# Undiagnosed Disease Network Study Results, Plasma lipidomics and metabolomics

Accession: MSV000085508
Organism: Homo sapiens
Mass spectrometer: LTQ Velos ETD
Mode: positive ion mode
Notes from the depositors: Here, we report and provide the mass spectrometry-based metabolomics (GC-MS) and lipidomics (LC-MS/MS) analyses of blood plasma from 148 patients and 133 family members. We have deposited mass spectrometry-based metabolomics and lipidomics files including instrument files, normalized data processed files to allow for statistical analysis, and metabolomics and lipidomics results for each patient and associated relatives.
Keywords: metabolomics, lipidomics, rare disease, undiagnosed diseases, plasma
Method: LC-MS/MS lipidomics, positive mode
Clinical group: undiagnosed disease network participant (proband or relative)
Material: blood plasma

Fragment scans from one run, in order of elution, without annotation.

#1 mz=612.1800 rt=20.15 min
TOP (above 50% of base peak): 357.067 355.070 | HIGH (20-50%): 356.070 221.084 149.045 285.010 | MID (5-20%): 402.982 281.051 287.007 223.081 283.048 299.062 239.095 417.034 222.085 266.999 286.010 301.059 282.051 400.984 401.984 300.062 147.066 420.993 268.996 151.042 241.091 | LOW (below 5%): 491.053 416.038 268.000 415.037 346.974 240.095 167.055

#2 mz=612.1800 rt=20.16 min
TOP (above 50% of base peak): 357.060 355.079 | HIGH (20-50%): 356.087 | MID (5-20%): 579.077 | LOW (below 5%): 281.055 373.061 221.129 283.064 371.141

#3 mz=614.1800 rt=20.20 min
TOP (above 50% of base peak): 357.067 359.066 | HIGH (20-50%): 358.068 223.081 287.007 221.084 356.070 283.048 149.045 355.070 | MID (5-20%): 301.059 222.084 404.981 402.982 151.041 285.010 286.010 288.007 268.996 419.033 403.983 239.095 417.037 241.092 281.052 282.052 299.061 289.003 284.049 300.062 422.989 224.082 266.999 418.037 147.065 | LOW (below 5%): 303.056

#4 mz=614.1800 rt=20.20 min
TOP (above 50% of base peak): 357.039 359.019 358.028 | HIGH (20-50%): 356.066 355.046 | MID (5-20%): 581.076 283.022 | LOW (below 5%): 373.141 597.151 221.162 223.041

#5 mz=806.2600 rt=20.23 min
TOP (above 50% of base peak): 237.079 | HIGH (20-50%): 238.080 239.076 | MID (5-20%): 184.073 311.098 | LOW (below 5%): 223.064 313.095

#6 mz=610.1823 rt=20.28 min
TOP (above 50% of base peak): 355.070 | HIGH (20-50%): 221.084 285.010 | MID (5-20%): 281.051 149.045 400.984 299.062 415.037 239.095 266.999 | LOW (below 5%): 418.995 147.066 344.977

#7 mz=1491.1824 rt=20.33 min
TOP (above 50% of base peak): 944.537 760.463 943.491 761.468 731.485 | HIGH (20-50%): 732.487 | MID (5-20%): 775.535 774.471 | LOW (below 5%): 746.572

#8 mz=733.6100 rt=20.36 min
TOP (above 50% of base peak): 184.073 | HIGH (20-50%): 185.077 | MID (5-20%): 186.078

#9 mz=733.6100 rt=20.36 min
TOP (above 50% of base peak): 183.993 | HIGH (20-50%): 185.097 715.521 | MID (5-20%): 185.994

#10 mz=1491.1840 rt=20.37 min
TOP (above 50% of base peak): 943.551 760.551 731.589 | MID (5-20%): 774.558 | LOW (below 5%): 730.949 745.622

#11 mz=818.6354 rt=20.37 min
TOP (above 50% of base peak): 760.597 | HIGH (20-50%): 184.092 | MID (5-20%): 759.671 | LOW (below 5%): 800.731 677.724

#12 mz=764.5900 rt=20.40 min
TOP (above 50% of base peak): 183.966 185.983 184.975 | MID (5-20%): 186.945 | LOW (below 5%): 636.912
